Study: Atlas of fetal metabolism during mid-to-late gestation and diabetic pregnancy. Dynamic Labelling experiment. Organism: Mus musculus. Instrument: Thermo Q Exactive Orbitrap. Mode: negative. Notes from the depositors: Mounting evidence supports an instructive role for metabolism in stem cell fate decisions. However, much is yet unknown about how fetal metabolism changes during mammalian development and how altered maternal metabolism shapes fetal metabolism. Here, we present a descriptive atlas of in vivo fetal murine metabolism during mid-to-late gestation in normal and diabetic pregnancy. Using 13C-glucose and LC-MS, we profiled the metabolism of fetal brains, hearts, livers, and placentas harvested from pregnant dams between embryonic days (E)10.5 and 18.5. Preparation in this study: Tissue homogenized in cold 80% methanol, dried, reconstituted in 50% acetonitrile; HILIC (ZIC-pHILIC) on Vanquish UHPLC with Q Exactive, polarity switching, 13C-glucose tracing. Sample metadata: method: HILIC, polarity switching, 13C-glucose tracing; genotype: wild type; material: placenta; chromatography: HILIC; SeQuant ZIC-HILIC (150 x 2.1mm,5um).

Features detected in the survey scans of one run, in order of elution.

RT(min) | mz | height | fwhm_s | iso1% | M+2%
1.10 | 94.9760 | 6.6e3 | 50 | - | -
1.16 | 295.8896 | 2.4e4 | 40 | - | -
1.16 | 83.9608 | 1.8e4 | 40 | - | -
1.16 | 564.7884 | 1.5e4 | 34 | - | -
1.16 | 220.9175 | 1.1e4 | 43 | - | -
1.16 | 371.9650 | 1.0e4 | 30 | - | -
1.16 | 119.9455 | 1.0e4 | 30 | - | -
1.16 | 604.7811 | 7.6e3 | 23 | - | -
1.16 | 208.9333 | 6.2e3 | 23 | - | -
1.22 | 180.9248 | 6.9e4 | 43 | - | -
1.22 | 435.9397 | 2.1e4 | 40 | - | -
1.22 | 189.9253 | 2.0e4 | 37 | - | -
1.22 | 498.8170 | 1.6e4 | 43 | - | -
1.22 | 74.9604 | 1.6e4 | 37 | - | -
1.22 | 541.9036 | 1.5e4 | 34 | - | -
1.22 | 304.8545 | 1.2e4 | 23 | - | -
1.22 | 410.8192 | 8.9e3 | 20 | - | -
1.22 | 229.0528 | 7.6e3 | 20 | - | -
1.22 | 191.9222 | 7.0e3 | 17 | - | -
1.22 | 96.9206 | 6.5e3 | 17 | - | -
1.22 | 130.0494 | 6.4e3 | 30 | - | -
1.27 | 352.8607 | 6.6e4 | 40 | - | -
1.27 | 392.8533 | 5.3e4 | 40 | - | -
1.27 | 196.0637 | 4.5e4 | 40 | - | -
1.27 | 248.8940 | 4.4e4 | 40 | - | -
1.27 | 288.8867 | 3.1e4 | 40 | - | -
1.27 | 92.9266 | 3.0e4 | 30 | - | -
1.27 | 369.9683 | 2.6e4 | 40 | - | -
1.27 | 354.8578 | 2.4e4 | 40 | - | -
1.27 | 118.9502 | 1.9e4 | 37 | - | -
1.27 | 262.8710 | 1.7e4 | 37 | - | -
1.27 | 368.8345 | 1.5e4 | 34 | - | -
1.27 | 302.8634 | 1.5e4 | 40 | - | -
1.27 | 226.0086 | 1.4e4 | 37 | - | -
1.27 | 474.7984 | 1.3e4 | 37 | - | -
1.27 | 331.9729 | 1.1e4 | 30 | - | -
1.27 | 647.8680 | 9.5e3 | 37 | - | -
1.27 | 710.7451 | 9.3e3 | 27 | - | -
1.27 | 437.9367 | 9.0e3 | 30 | - | -
1.27 | 281.1496 | 7.1e3 | 70 | - | -
1.27 | 346.8448 | 7.1e3 | 20 | - | -
1.27 | 254.1025 | 5.9e3 | 43 | - | -
1.33 | 246.0562 | 1.1e5 | 43 | 8 | 37
1.33 | 286.8895 | 8.6e4 | 40 | - | -
1.33 | 458.8247 | 3.1e4 | 40 | - | -
1.33 | 417.1784 | 2.2e4 | 43 | - | -
1.33 | 475.9320 | 1.9e4 | 37 | - | -
1.33 | 238.8837 | 1.6e4 | 34 | - | -
1.33 | 198.8910 | 1.5e4 | 27 | - | -
1.33 | 408.8270 | 1.2e4 | 37 | - | -
1.33 | 240.8807 | 1.2e4 | 27 | - | -
1.33 | 460.8221 | 1.1e4 | 37 | - | -
1.33 | 344.8478 | 1.1e4 | 27 | - | -
1.33 | 297.8867 | 9.6e3 | 27 | - | -
1.33 | 306.8526 | 9.2e3 | 23 | - | -
1.33 | 76.9575 | 7.7e3 | 20 | - | -
1.33 | 151.0749 | 7.2e3 | 17 | - | -
1.38 | 246.8969 | 1.2e5 | 43 | - | -
1.38 | 224.0117 | 4.1e4 | 37 | - | -
1.38 | 182.9219 | 2.8e4 | 40 | - | -
1.38 | 329.9759 | 2.8e4 | 40 | - | -
1.38 | 227.0556 | 2.2e4 | 40 | - | -
1.38 | 94.9236 | 2.1e4 | 34 | - | -
1.38 | 401.8540 | 1.4e4 | 34 | - | -
1.38 | 200.8881 | 1.1e4 | 20 | - | -
1.38 | 264.0045 | 1.1e4 | 37 | - | -
1.38 | 158.9428 | 8.5e3 | 27 | - | -
1.38 | 214.0698 | 6.6e3 | 54 | - | -
1.55 | 770.5067 | 1.3e5 | 12 | - | -
1.55 | 461.2476 | 1.0e5 | 12 | - | -
1.60 | 547.2818 | 1.7e5 | 12 | - | -
1.60 | 335.2945 | 1.5e5 | 12 | - | -
1.60 | 381.3723 | 1.1e5 | 12 | - | -
1.60 | 473.2812 | 1.1e5 | 9 | - | -
1.60 | 319.2268 | 9.4e4 | 9 | - | -
1.60 | 824.5434 | 7.9e4 | 15 | - | -
1.65 | 136.8901 | 4.3e4 | 15 | - | -
1.70 | 283.1903 | 1.4e5 | 21 | - | -
1.70 | 169.1219 | 1.3e5 | 21 | - | -
1.70 | 221.0810 | 1.2e5 | 21 | - | -
1.70 | 187.1327 | 8.8e4 | 27 | - | -
1.75 | 572.4793 | 1.5e5 | 11 | - | -
1.75 | 185.1169 | 1.5e5 | 24 | - | -
1.75 | 892.5668 | 1.5e5 | 18 | - | -
1.75 | 199.1325 | 1.2e5 | 24 | - | -
1.75 | 220.1457 | 1.0e5 | 21 | - | -
1.75 | 249.1483 | 9.8e4 | 21 | - | -
1.75 | 828.5720 | 7.7e4 | 18 | - | -
1.75 | 177.0906 | 7.3e4 | 24 | - | -
1.75 | 125.0957 | 7.3e4 | 27 | - | -
1.79 | 210.1487 | 1.7e5 | 21 | - | -
1.79 | 816.5368 | 1.6e5 | 18 | 75 | -
1.79 | 298.2740 | 1.5e5 | 9 | - | -
1.79 | 119.0487 | 1.3e5 | 15 | - | -
1.79 | 386.1806 | 1.2e5 | 12 | - | -
1.79 | 145.0490 | 9.2e4 | 21 | - | -
1.79 | 140.0702 | 8.9e4 | 49 | - | -
1.79 | 221.1533 | 7.7e4 | 43 | - | -
1.84 | 156.1014 | 1.4e5 | 24 | - | -
1.84 | 826.5583 | 1.3e5 | 27 | 44 | -
1.84 | 141.0905 | 1.2e5 | 15 | - | -
1.84 | 854.5881 | 7.8e4 | 15 | - | -
1.84 | 208.1331 | 5.9e4 | 12 | - | -
1.84 | 167.1062 | 4.9e4 | 24 | - | -
1.84 | 96.7332 | 3.6e4 | 27 | - | -
1.89 | 616.4686 | 1.7e5 | 15 | - | -
1.89 | 149.0081 | 1.7e5 | 15 | - | -
1.89 | 326.2322 | 1.5e5 | 18 | - | -
1.89 | 127.0749 | 6.6e4 | 36 | - | -
1.89 | 153.0906 | 5.0e4 | 18 | - | -
1.94 | 419.2556 | 1.3e5 | 9 | - | -
1.94 | 184.1329 | 1.2e5 | 18 | - | -
1.94 | 157.0855 | 1.1e5 | 36 | - | -
1.94 | 112.9841 | 1.1e5 | 18 | - | -
1.94 | 99.0437 | 9.4e4 | 19 | - | -
1.94 | 155.0698 | 9.0e4 | 15 | - | -
1.94 | 199.0963 | 8.4e4 | 15 | - | -
1.99 | 308.1164 | 1.4e5 | 12 | - | -
1.99 | 381.2026 | 1.2e5 | 24 | - | -
1.99 | 271.2272 | 1.2e5 | 9 | - | -
1.99 | 113.0593 | 6.3e4 | 25 | - | -
1.99 | 482.1179 | 5.6e4 | 12 | - | -
1.99 | 201.0756 | 4.4e4 | 19 | - | -
2.05 | 138.0182 | 1.3e5 | 19 | - | -
2.05 | 187.0962 | 1.2e5 | 30 | - | -
2.05 | 265.1185 | 1.0e5 | 16 | - | -
2.05 | 143.0698 | 8.7e4 | 31 | - | -
2.05 | 185.0805 | 7.8e4 | 19 | - | -
2.05 | 226.1074 | 6.3e4 | 10 | - | -
2.05 | 101.0230 | 5.3e4 | 16 | - | -
2.05 | 213.0760 | 4.8e4 | 19 | - | -
2.10 | 151.0386 | 1.6e5 | 34 | - | -
2.10 | 208.0602 | 1.5e5 | 10 | - | -
2.10 | 227.1279 | 1.4e5 | 16 | - | -
2.10 | 469.0986 | 1.4e5 | 10 | - | -
2.10 | 142.0495 | 1.1e5 | 10 | - | -
2.10 | 216.1230 | 1.1e5 | 19 | - | -
2.10 | 201.1122 | 1.1e5 | 13 | - | -
2.10 | 188.0340 | 1.0e5 | 16 | - | -
2.10 | 152.0702 | 9.7e4 | 16 | - | -
2.10 | 451.0885 | 8.9e4 | 13 | - | -
2.10 | 128.0339 | 8.7e4 | 25 | - | -
2.10 | 243.1341 | 7.7e4 | 13 | - | -
2.10 | 136.0152 | 7.0e4 | 13 | - | -
2.10 | 156.0652 | 5.8e4 | 13 | - | -
2.10 | 174.0217 | 5.3e4 | 13 | - | -
2.10 | 123.0549 | 4.6e4 | 46 | - | -
2.10 | 173.0442 | 4.6e4 | 23 | - | -
2.10 | 158.1173 | 4.2e4 | 16 | - | -
2.10 | 283.1176 | 4.1e4 | 10 | - | -
2.15 | 138.0546 | 1.6e5 | 42 | - | -
2.15 | 144.0440 | 1.3e5 | 16 | - | -
2.15 | 225.1596 | 7.8e4 | 16 | - | -
2.15 | 170.1001 | 7.5e4 | 41 | - | -
2.15 | 359.1235 | 7.4e4 | 10 | - | -
2.15 | 209.0895 | 5.3e4 | 26 | - | -
2.15 | 184.9662 | 4.8e4 | 98 | - | -
2.15 | 253.0497 | 3.5e4 | 13 | - | -
2.15 | 94.9916 | 3.3e4 | 23 | - | -
2.15 | 168.0568 | 2.8e4 | 247 | - | -
2.21 | 206.9487 | 1.3e5 | 137 | - | -
2.21 | 440.8588 | 1.0e5 | 101 | - | -
2.21 | 377.9815 | 1.0e5 | 108 | - | -
2.21 | 277.9238 | 1.0e5 | 108 | - | -
2.21 | 417.9740 | 8.3e4 | 101 | - | -
2.21 | 172.9565 | 8.3e4 | 108 | - | -
2.21 | 312.9133 | 7.6e4 | 101 | - | -
2.21 | 268.9235 | 6.4e4 | 101 | - | -
2.21 | 483.9454 | 6.0e4 | 101 | - | -
2.21 | 343.8951 | 5.0e4 | 101 | - | -
2.21 | 416.8404 | 4.5e4 | 101 | - | -
2.21 | 612.7942 | 3.8e4 | 98 | - | -
2.21 | 523.9376 | 3.7e4 | 101 | - | -
2.21 | 188.0703 | 3.2e4 | 16 | - | -
2.21 | 245.0396 | 2.6e4 | 13 | - | -
2.21 | 456.8328 | 2.3e4 | 98 | - | -
2.21 | 147.0647 | 2.1e4 | 49 | - | -
2.21 | 253.1294 | 1.9e4 | 19 | - | -
2.21 | 351.0036 | 1.9e4 | 13 | - | -
2.21 | 522.8039 | 1.7e4 | 91 | - | -
2.21 | 377.1409 | 1.5e4 | 82 | - | -
2.21 | 128.0702 | 1.4e4 | 71 | - | -
2.21 | 97.0281 | 1.1e4 | 62 | - | -
2.21 | 134.9716 | 1.1e4 | 82 | - | -
2.26 | 109.0280 | 8.0e4 | 10 | - | -
2.26 | 506.8300 | 5.2e4 | 101 | - | -
2.26 | 205.0469 | 4.3e4 | 13 | - | -
2.26 | 179.0101 | 3.9e4 | 13 | - | -
2.26 | 290.0283 | 3.8e4 | 134 | - | -
2.26 | 74.9893 | 3.0e4 | 16 | - | -
2.26 | 212.0025 | 1.9e4 | 23 | - | -
2.26 | 141.9223 | 1.8e4 | 62 | - | -
2.26 | 125.0230 | 1.5e4 | 19 | - | -
2.26 | 184.1078 | 1.4e4 | 62 | - | -
2.26 | 119.0335 | 1.3e4 | 26 | - | -
2.26 | 122.0233 | 1.2e4 | 68 | - | -
2.26 | 163.1115 | 1.2e4 | 65 | - | -
2.26 | 123.0437 | 1.1e4 | 65 | - | -
2.32 | 194.9046 | 1.5e5 | 33 | - | -
2.32 | 154.9459 | 5.8e4 | 105 | - | -
